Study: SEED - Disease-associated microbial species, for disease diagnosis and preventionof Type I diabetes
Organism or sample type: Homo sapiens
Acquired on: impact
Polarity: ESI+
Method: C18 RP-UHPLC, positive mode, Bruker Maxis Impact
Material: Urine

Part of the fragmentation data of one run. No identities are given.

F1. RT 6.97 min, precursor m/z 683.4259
main peaks (15-100%): 683.4252 | other peaks (0-15%): 89.0626, 121.0685, 133.0900, 144.0818, 147.0847, 165.0967, 166.0949, 177.1180, 188.1095, 210.1226, 221.1438, 247.2119, 291.2400, 341.2746, 363.1895, 407.2117, 451.2409, 495.2666, 680.4184, 680.9201, 681.4295

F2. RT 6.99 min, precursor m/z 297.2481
main peaks (15-100%): 67.0562, 79.0562, 81.0714, 93.0713, 95.0881, 97.1044, 107.0869, 109.1037, 119.0878, 121.1042, 133.1048, 135.1203, 147.1206, 155.1465, 169.1268, 245.0735 | other peaks (0-15%): 105.0736, 123.1196, 137.1368, 149.1369, 161.1365, 297.2473

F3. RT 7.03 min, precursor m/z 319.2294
main peaks (15-100%): 319.2300 | other peaks (0-15%): 107.0880, 131.0907, 145.1036, 147.1215, 149.0630, 171.1128, 231.0558, 245.0730, 317.2219

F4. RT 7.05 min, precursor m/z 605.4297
main peaks (15-100%): 605.4304 | other peaks (0-15%): 89.0613, 133.0885, 144.0799, 319.2295, 602.2139, 602.4108, 603.2212, 603.4280

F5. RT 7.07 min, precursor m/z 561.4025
main peaks (15-100%): 561.4035 | other peaks (0-15%): 89.0612, 133.0883, 170.1202, 177.1157, 267.1624, 514.3914, 540.3747, 558.3857, 559.3343, 559.3927

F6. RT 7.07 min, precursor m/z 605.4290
main peaks (15-100%): 605.4309 | other peaks (0-15%): 89.0612, 133.0883, 144.0793, 166.0928, 309.2081, 319.2300, 602.2151, 602.3754, 602.4217, 602.4401, 603.2166, 603.4293

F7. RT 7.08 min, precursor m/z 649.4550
main peaks (15-100%): 649.4573 | other peaks (0-15%): 89.0610, 133.0890, 177.1163, 319.2298, 337.1098, 351.2196, 353.2679, 449.2607, 645.9131, 646.4007, 646.9050, 647.4097, 647.4514

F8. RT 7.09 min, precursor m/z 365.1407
main peaks (15-100%): 363.2563, 365.1412 | other peaks (0-15%): 83.0501, 89.0590, 91.0571, 95.0874, 107.0866, 109.1029, 135.1204, 149.0998, 159.1195, 207.0576, 227.0624, 233.0757, 235.1680, 243.1055, 251.0844, 253.1929, 277.1058, 348.3053, 362.2397

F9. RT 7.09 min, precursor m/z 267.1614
main peaks (15-100%): 107.0883, 187.1109, 207.1265, 224.1284, 225.1337, 249.1512, 267.1614 | other peaks (0-15%): 81.0724, 95.0873, 105.0716, 109.1033, 121.1030, 135.1190, 159.0358, 159.1190, 161.1401, 206.1221, 215.1236, 216.1301, 233.0734, 234.1427, 251.0847

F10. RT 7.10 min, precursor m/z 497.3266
main peaks (15-100%): 155.0133, 497.3263 | other peaks (0-15%): 89.0609, 98.9861, 109.1025, 121.1047, 133.0881, 165.0942, 166.0933, 173.0235, 177.1144, 241.2210, 327.2935, 429.2376, 431.2508, 447.2449, 449.2640, 450.2690, 481.3831, 494.3178, 494.8158, 495.3189

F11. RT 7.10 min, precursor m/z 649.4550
main peaks (15-100%): 649.4565 | other peaks (0-15%): 89.0605, 133.0880, 144.0811, 146.0966, 177.1167, 319.2266, 333.1959, 337.1093, 338.1123, 339.2219, 351.2216, 353.2054, 357.2359, 369.2303, 375.2485, 629.4283, 630.3821, 645.9114, 646.4003, 646.8992, 647.4376

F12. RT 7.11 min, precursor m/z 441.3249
main peaks (15-100%): 441.3243 | other peaks (0-15%): 89.0619, 109.1036, 121.1041, 133.1044, 135.1184, 151.0777, 161.1341, 165.0938, 175.1507, 191.1097, 287.2038, 321.2155, 339.2269, 340.2300, 353.2019, 357.2365, 358.2409, 371.2158, 375.2469, 438.3105, 439.3061

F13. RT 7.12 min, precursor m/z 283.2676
main peaks (15-100%): 69.0717, 79.0560, 81.0717, 83.0872, 93.0715, 95.0873, 97.0664, 97.1028, 107.0872, 109.1032, 111.0826, 111.1188, 121.1033, 125.0984, 135.1192, 139.1142, 149.1351, 153.1301, 163.1514, 167.1460, 177.1678, 247.2465

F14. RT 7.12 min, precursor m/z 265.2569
main peaks (15-100%): 69.0723, 79.0555, 81.0716, 83.0865, 93.0722, 95.0873, 97.0661, 97.1029, 107.0873, 109.1034, 111.0819, 111.1182, 121.1025, 123.1183, 135.1189, 149.1355, 163.1516, 247.2470, 249.1506, 259.1261 | other peaks (0-15%): 82.0756, 241.1171

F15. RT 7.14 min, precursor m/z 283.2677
main peaks (15-100%): 69.0712, 79.0563, 81.0717, 83.0872, 93.0715, 95.0873, 97.0667, 97.1031, 107.0874, 109.1029, 111.0826, 111.1191, 121.1032, 123.1194, 125.0983, 135.1192, 139.1147, 149.1353, 153.1311, 163.1511, 177.1676, 191.1822

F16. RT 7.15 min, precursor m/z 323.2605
main peaks (15-100%): 67.0560, 69.0704, 81.0718, 83.0870, 91.0550, 93.0721, 95.0868, 97.0675, 97.1028, 107.0874, 109.1032, 121.1033, 135.1210, 139.1139, 149.1365, 163.1531, 177.1660, 247.2467, 265.2580, 306.2827, 321.2199, 323.2599

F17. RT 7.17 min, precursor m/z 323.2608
main peaks (15-100%): 69.0715, 79.0558, 81.0714, 83.0879, 93.0731, 95.0884, 97.0663, 97.1032, 107.0875, 109.1030, 121.1025, 123.1199, 125.0987, 135.1191, 139.1152, 149.1355, 153.1303, 163.1515, 247.2454, 306.2817, 321.2136, 323.2592

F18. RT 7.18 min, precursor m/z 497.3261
main peaks (15-100%): 497.3266 | other peaks (0-15%): 89.0604, 95.0869, 98.9867, 121.1034, 133.0887, 135.1210, 137.0628, 144.0795, 155.0130, 165.0936, 166.0933, 177.1148, 289.1709, 327.2922, 333.1964, 417.3428, 479.3693, 480.3680, 494.3196, 494.8209, 495.3237

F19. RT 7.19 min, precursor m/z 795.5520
main peaks (15-100%): 795.5523 | other peaks (0-15%): 133.0888, 497.3805, 793.5358

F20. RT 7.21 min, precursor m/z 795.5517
main peaks (15-100%): 795.5520 | other peaks (0-15%): 133.0887, 792.6004, 793.5349

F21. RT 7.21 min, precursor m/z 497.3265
main peaks (15-100%): 497.3260 | other peaks (0-15%): 85.1022, 89.0616, 98.9861, 107.0872, 109.1033, 133.0882, 137.0628, 144.0802, 155.0139, 177.1162, 207.1061, 221.1438, 251.0832, 289.1678, 333.1925, 417.3421, 472.3044, 479.3691, 494.3179, 494.8204, 495.3220

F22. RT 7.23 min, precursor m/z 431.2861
main peaks (15-100%): 428.2768, 428.7781, 429.3239, 431.2863 | other peaks (0-15%): 89.0607, 120.0813, 133.0892, 163.0311, 165.0940, 207.0565, 233.0736, 251.0831, 277.1000, 321.1292, 406.2627, 406.7651, 429.7830

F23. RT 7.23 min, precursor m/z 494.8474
main peaks (15-100%): 85.1040, 89.0618, 95.0879, 133.0880, 137.0624, 144.0801, 155.0123, 166.0930, 177.1158, 492.3394, 493.3246 | other peaks (0-15%): 98.9853, 109.1033, 139.1141, 161.1345, 207.0577, 289.1708, 319.2646, 333.1937, 375.2047, 417.3398, 419.2346

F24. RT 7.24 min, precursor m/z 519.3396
main peaks (15-100%): 517.3765, 519.3397 | other peaks (0-15%): 89.0611, 93.0721, 107.0874, 109.1054, 121.1036, 133.0887, 135.1204, 139.1144, 144.0800, 149.0984, 161.1361, 163.1516, 166.0922, 177.1145, 221.1437, 223.1736, 333.1935, 516.3309, 516.8328, 517.8285

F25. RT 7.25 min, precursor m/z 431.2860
main peaks (15-100%): 428.2768, 428.7791, 429.3243, 431.2854 | other peaks (0-15%): 89.0610, 133.0891, 165.0919, 189.0456, 207.0556, 233.0747, 251.0847, 277.1001, 321.1284, 406.2643, 406.7658, 412.3260, 413.3162, 429.7790

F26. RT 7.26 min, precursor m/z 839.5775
main peaks (15-100%): 839.5779 | other peaks (0-15%): 89.0615, 133.0882, 177.1142, 835.6261, 836.6289

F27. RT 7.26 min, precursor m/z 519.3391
main peaks (15-100%): 517.3763, 519.3388 | other peaks (0-15%): 89.0614, 107.0865, 119.0881, 121.1037, 133.0882, 135.0832, 135.1157, 139.1140, 144.0806, 161.1373, 163.1501, 166.0916, 177.1152, 205.1610, 221.1435, 289.1654, 333.1951, 345.2842, 516.3307, 516.8309

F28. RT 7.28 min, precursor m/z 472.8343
main peaks (15-100%): 85.1032, 89.0617, 109.1046, 117.0913, 133.0882, 144.0808, 177.1160, 187.1516, 207.0579, 233.0745, 251.0852, 252.1707, 277.1016, 289.1705, 333.1927, 375.2031, 447.2458, 450.2920, 450.7938, 470.3305

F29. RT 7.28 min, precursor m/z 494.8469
main peaks (15-100%): 85.1039, 89.0610, 95.0878, 133.0885, 144.0795, 155.0135, 166.0953, 177.1161, 221.1449, 277.0979, 289.1661, 331.1772, 333.1939, 493.3357 | other peaks (0-15%): 103.0403, 121.1036, 188.1042, 251.0851, 274.1827, 447.2472, 472.3032, 492.3519

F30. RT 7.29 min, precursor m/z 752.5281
main peaks (15-100%): 751.5253, 752.5285

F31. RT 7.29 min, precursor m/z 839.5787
main peaks (15-100%): 839.5785 | other peaks (0-15%): 133.0878, 177.1152, 835.6254, 836.6299

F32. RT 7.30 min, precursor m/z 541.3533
main peaks (15-100%): 541.3527 | other peaks (0-15%): 85.1027, 89.0605, 97.1025, 103.0406, 133.0881, 144.0797, 166.0932, 177.1161, 221.1412, 289.1655, 333.1957, 355.2229, 375.2047, 377.2234, 419.2326, 487.3644, 525.2932, 538.3441, 538.8457, 539.3434, 539.8474

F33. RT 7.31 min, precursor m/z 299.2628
main peaks (15-100%): 71.0869, 81.0713, 95.0870, 107.0878, 109.1030, 123.1197, 133.1044, 141.1302, 147.1200 | other peaks (0-15%): 79.0563, 83.0872, 91.0550, 97.1031, 105.0719, 119.0872, 151.1513, 161.1363, 163.1509, 169.1631, 183.1778, 235.2445, 253.2567

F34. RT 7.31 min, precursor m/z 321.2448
main peaks (15-100%): 318.7114, 321.2455 | other peaks (0-15%): 81.0703, 95.0861, 141.1311, 161.0689, 165.0924, 169.0556, 189.0495, 205.0865, 207.0592, 217.0785, 217.1124, 220.1335, 227.1078, 231.0957, 237.1404, 251.0832, 277.0990, 278.1049, 309.2131, 319.2125

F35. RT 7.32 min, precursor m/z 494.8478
main peaks (15-100%): 85.1030, 89.0614, 93.0718, 95.0877, 103.0416, 107.0874, 121.1034, 133.0883, 144.0789, 155.0119, 166.0927, 177.1158, 189.1682, 221.1452, 277.1000, 319.2688, 333.1934, 472.3011, 472.8075, 492.3391 | other peaks (0-15%): 119.0879, 355.2224

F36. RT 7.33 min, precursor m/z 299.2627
main peaks (15-100%): 67.0563, 71.0873, 79.0562, 81.0718, 83.0876, 95.0871, 97.1034, 107.0881, 109.1032, 123.1191, 133.1039, 141.1297, 147.1198, 169.1618, 253.2576 | other peaks (0-15%): 91.0573, 105.0723, 119.0877, 121.1029, 137.1346, 161.1351, 245.2291

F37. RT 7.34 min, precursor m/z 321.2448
main peaks (15-100%): 321.2445 | other peaks (0-15%): 81.0704, 95.0877, 119.0890, 161.0672, 163.0298, 165.0930, 177.0459, 179.0622, 187.0679, 201.1181, 207.0589, 208.0576, 217.1164, 219.1330, 227.1075, 233.0747, 235.1225, 237.1397, 251.0847, 318.7134, 319.2195

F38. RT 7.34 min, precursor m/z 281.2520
main peaks (15-100%): 67.0550, 71.0875, 79.0560, 81.0717, 91.0559, 93.0717, 95.0873, 105.0725, 107.0871, 109.1035, 123.1191, 133.1034, 141.1306 | other peaks (0-15%): 69.0717, 83.0865, 97.1024, 119.0884, 121.1021, 135.1188, 147.1235, 161.1358, 163.1527

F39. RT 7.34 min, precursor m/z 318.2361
main peaks (15-100%): 81.0712, 95.0874, 109.1024, 123.1203, 141.1301, 149.0614, 161.0647, 163.0288, 169.0571, 181.0413, 183.0802, 187.0679, 189.0475, 205.0864, 207.0564, 217.0777, 219.1286, 231.0942, 233.0750, 235.1228, 251.0846, 277.0995

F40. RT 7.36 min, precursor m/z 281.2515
main peaks (15-100%): 67.0564, 71.0863, 79.0558, 81.0711, 83.0866, 91.0570, 93.0713, 95.0872, 105.0722, 107.0872, 109.1030, 119.0874, 121.1036, 123.1195, 133.1030, 141.1303, 147.1185 | other peaks (0-15%): 69.0704, 97.1019, 135.1190, 161.1364, 175.1539

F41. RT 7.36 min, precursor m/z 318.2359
main peaks (15-100%): 71.0867, 81.0714, 95.0874, 107.0878, 109.1032, 123.1181, 141.1297, 147.1198, 161.0642, 187.0655, 205.0799, 207.0578, 217.1151, 233.0727, 235.1232, 237.1407, 251.0834, 253.2573, 277.0999, 296.2005 | other peaks (0-15%): 231.0948, 263.2385

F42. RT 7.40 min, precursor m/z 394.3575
main peaks (15-100%): 85.1029, 89.0606, 133.0878, 151.1001, 177.1149, 195.1248, 337.2084, 355.2219, 373.2321 | other peaks (0-15%): 71.0878, 90.0664, 107.0748, 109.1034, 113.1327, 147.1201, 196.1292, 251.0850, 356.2230, 371.1880, 377.3301, 378.3322, 394.3548

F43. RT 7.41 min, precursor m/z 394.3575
main peaks (15-100%): 71.0872, 85.1019, 89.0613, 133.0878, 151.0987, 177.1140, 195.1263, 337.2104, 355.2216, 373.2324, 377.3328 | other peaks (0-15%): 90.0628, 107.0710, 149.1352, 196.1299, 230.1553, 251.0869, 277.1054, 356.2210, 371.1954, 392.3293

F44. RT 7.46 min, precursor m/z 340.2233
main peaks (15-100%): 207.0587, 251.0841, 277.0986, 280.2661, 340.2235 | other peaks (0-15%): 105.0354, 145.0207, 161.0686, 163.0291, 163.0777, 181.0430, 183.0807, 189.0470, 205.0933, 227.1089, 233.0731, 249.1204, 296.1961, 298.2802, 301.2039, 318.2098, 321.1257

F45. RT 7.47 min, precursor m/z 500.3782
main peaks (15-100%): 482.3687, 483.3560, 500.3786 | other peaks (0-15%): 95.0868, 100.1127, 112.1141, 145.1026, 147.1183, 151.1149, 165.1306, 201.1668, 301.2200, 438.3775, 443.3393, 447.3323, 464.3569, 465.3428, 466.3456, 484.3583, 497.3261, 497.8284, 498.3279

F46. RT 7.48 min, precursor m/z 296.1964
main peaks (15-100%): 161.0677, 163.0311, 181.0413, 183.0796, 189.0450, 205.0927, 207.0577, 225.0681, 233.0719, 251.0843, 277.0993, 296.1978 | other peaks (0-15%): 81.0718, 95.0853, 100.9921, 139.0515, 145.0195, 187.0334, 205.0406, 259.0891, 274.1822, 278.1023

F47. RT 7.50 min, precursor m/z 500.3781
main peaks (15-100%): 482.3671, 483.3559, 500.3783 | other peaks (0-15%): 95.0866, 112.1139, 133.1030, 151.1144, 165.1296, 182.1562, 201.1666, 217.1616, 301.2190, 438.3730, 443.3378, 447.3301, 464.3578, 465.3395, 466.3436, 484.3557, 497.3239, 497.8245, 498.3277

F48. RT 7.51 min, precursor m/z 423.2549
main peaks (15-100%): 89.0612, 133.0882, 152.9976, 162.9816, 180.9926 | other peaks (0-15%): 71.0858, 85.1028, 90.0638, 134.9862, 135.1194, 151.0991, 155.0132, 165.0939, 177.1167, 181.9937, 195.1248, 199.0047, 237.0544, 239.1492, 355.2165, 407.3222, 421.2962

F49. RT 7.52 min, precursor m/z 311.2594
main peaks (15-100%): 149.0620, 311.2590 | other peaks (0-15%): 83.0885, 93.0701, 95.0867, 105.0337, 119.0898, 121.1012, 123.1207, 133.1026, 135.1187, 209.1040, 239.1020, 245.0742, 297.1383, 309.2074

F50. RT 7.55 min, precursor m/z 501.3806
main peaks (15-100%): 501.3792 | other peaks (0-15%): 95.0864, 112.1139, 145.1031, 147.1195, 151.1142, 165.1302, 182.1566, 201.1661, 217.1581, 301.2201, 443.3377, 444.3441, 447.3280, 459.3049, 465.3420, 482.3673, 483.3533, 484.3562, 485.3542, 498.3265, 499.3625

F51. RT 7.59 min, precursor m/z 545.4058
main peaks (15-100%): 545.4058 | other peaks (0-15%): 245.1421, 487.3672, 503.3288, 543.3870

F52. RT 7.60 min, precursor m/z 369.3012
main peaks (15-100%): 369.3014 | other peaks (0-15%): 121.1033, 245.0708, 263.0873, 277.0983, 325.2078, 367.1503, 367.2145, 367.2911

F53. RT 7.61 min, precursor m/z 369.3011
main peaks (15-100%): 369.3014 | other peaks (0-15%): 93.0743, 131.0024, 245.0739, 251.0815, 277.0990, 333.2782, 337.2060, 367.2145, 367.2825

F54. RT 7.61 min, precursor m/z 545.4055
main peaks (15-100%): 545.4058 | other peaks (0-15%): 121.1033, 163.1142, 251.2029, 487.3636, 488.3689, 503.3317, 543.3378, 543.3898

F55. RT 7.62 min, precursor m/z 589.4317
main peaks (15-100%): 589.4324 | other peaks (0-15%): 133.0916, 277.2230, 529.3207, 531.3878, 547.3489, 551.3415, 565.3472, 586.4147, 587.4270

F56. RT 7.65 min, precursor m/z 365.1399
main peaks (15-100%): 317.1848, 335.1924, 365.1396 | other peaks (0-15%): 93.0741, 145.0212, 161.1321, 207.0561, 233.0718, 251.0854, 294.2845, 362.2397, 363.2957

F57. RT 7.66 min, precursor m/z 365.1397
main peaks (15-100%): 189.0473, 317.1819, 335.1949, 365.1403 | other peaks (0-15%): 109.1021, 243.0964, 271.1364, 277.1007, 362.2429, 362.7406, 363.2197, 363.2823

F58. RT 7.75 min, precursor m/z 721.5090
main peaks (15-100%): 721.5117 | other peaks (0-15%): 133.0887, 144.0783, 177.1159, 718.4431, 718.4974, 719.4409

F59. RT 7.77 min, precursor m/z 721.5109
main peaks (15-100%): 721.5104 | other peaks (0-15%): 89.0595, 133.0881, 355.2855, 718.4287, 718.4639, 719.4528

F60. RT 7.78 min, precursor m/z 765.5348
main peaks (15-100%): 765.5358 | other peaks (0-15%): 89.0602, 133.0882, 144.0806, 166.0930, 177.1146, 311.2577, 337.1072, 355.2796, 365.1393, 762.4719, 762.5920, 763.4794

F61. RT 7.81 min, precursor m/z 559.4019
main peaks (15-100%): 557.3840, 559.4086 | other peaks (0-15%): 121.1027, 135.1212, 145.1027, 161.1335, 165.0917, 189.1112, 261.1576, 321.2401, 335.2210, 501.3781, 503.3131, 525.3572, 526.3483, 539.3799, 541.3914, 542.3904, 543.4052, 556.3727, 557.2473, 557.3071

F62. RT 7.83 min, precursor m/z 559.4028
main peaks (15-100%): 557.3846, 559.4092 | other peaks (0-15%): 109.1031, 119.0843, 135.1196, 145.1031, 161.1354, 261.1500, 281.1789, 309.2071, 317.2149, 337.2108, 416.3165, 501.3781, 539.3837, 541.3915, 542.3937, 543.4039, 555.8814, 556.3779, 556.4471, 557.4578

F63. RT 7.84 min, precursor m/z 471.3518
main peaks (15-100%): 251.0485, 307.1108, 311.1893, 363.1717, 383.3313, 425.3460, 453.3431, 454.3419, 455.3484, 468.3117, 469.3342 | other peaks (0-15%): 181.1237, 189.1326, 191.1813, 215.1482, 229.1942, 293.2916, 413.3238, 426.3428, 437.3426, 454.3012, 468.3575
